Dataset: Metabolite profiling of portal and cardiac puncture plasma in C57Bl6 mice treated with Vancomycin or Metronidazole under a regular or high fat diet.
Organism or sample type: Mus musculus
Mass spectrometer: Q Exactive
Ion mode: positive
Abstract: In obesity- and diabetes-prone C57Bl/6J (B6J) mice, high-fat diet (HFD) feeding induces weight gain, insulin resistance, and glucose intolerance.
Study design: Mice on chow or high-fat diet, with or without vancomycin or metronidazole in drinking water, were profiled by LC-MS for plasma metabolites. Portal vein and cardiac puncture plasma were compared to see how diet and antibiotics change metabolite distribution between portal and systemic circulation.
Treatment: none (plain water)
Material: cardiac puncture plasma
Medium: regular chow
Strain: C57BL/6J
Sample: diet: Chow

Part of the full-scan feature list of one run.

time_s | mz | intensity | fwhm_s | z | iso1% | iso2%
123 | 184.985 | 2.3e5 | 13 | - | - | -
123 | 232.153 | 7.9e5 | 7 | 1 | 14 | -
124 | 86.096 | 2.4e5 | 8 | - | - | -
124 | 130.060 | 5.4e5 | 19 | - | - | -
125 | 369.349 | 1.2e6 | 15 | 1 | 31 | -
126 | 79.021 | 4.9e5 | 32 | - | - | -
128 | 85.039 | 2.4e5 | 18 | - | - | -
128 | 74.096 | 1.3e6 | 10 | - | - | -
133 | 250.986 | 3.1e5 | 16 | - | - | -
134 | 225.998 | 7.6e5 | 5 | - | - | -
134 | 289.162 | 2.3e5 | 9 | 1 | 27 | -
134 | 253.141 | 2.3e5 | 11 | - | - | -
135 | 206.101 | 1.8e5 | 18 | - | - | -
135 | 271.152 | 9.6e5 | 6 | 1 | 15 | -
135 | 333.188 | 2.7e5 | 5 | - | - | -
135 | 296.183 | 4.7e5 | 5 | - | - | -
135 | 144.981 | 9.9e5 | 1 | - | - | -
135 | 146.979 | 4.5e5 | 1 | - | - | -
136 | 294.168 | 1.8e5 | 6 | - | - | -
136 | 371.121 | 2.9e5 | 5 | - | - | -
136 | 313.160 | 9.0e5 | 4 | - | - | -
136 | 336.235 | 6.1e5 | 4 | 1 | 18 | -
136 | 372.124 | 5.2e5 | 7 | 1 | 18 | -
136 | 280.173 | 1.8e5 | 9 | - | - | -
137 | 112.075 | 3.1e5 | 10 | - | - | -
137 | 275.173 | 2.4e5 | 4 | - | - | -
137 | 253.118 | 2.3e5 | 6 | - | - | -
137 | 149.059 | 2.1e5 | 6 | - | - | -
137 | 120.044 | 2.0e5 | 7 | - | - | -
138 | 220.117 | 9.7e5 | 6 | 1 | 9 | -
138 | 266.137 | 3.8e5 | 9 | 1 | 22 | -
138 | 203.090 | 1.3e6 | 4 | 1 | 11 | -
138 | 268.152 | 6.1e5 | 8 | - | - | -
138 | 155.069 | 5.7e5 | 2 | - | - | -
138 | 137.059 | 4.4e5 | 2 | - | - | -
138 | 489.206 | 4.2e5 | 3 | 1 | 21 | -
138 | 380.334 | 3.8e5 | 2 | 1 | 19 | -
138 | 195.075 | 3.7e5 | 7 | - | - | -
138 | 159.064 | 3.4e5 | 3 | - | - | -
138 | 373.137 | 2.0e5 | 3 | - | - | -
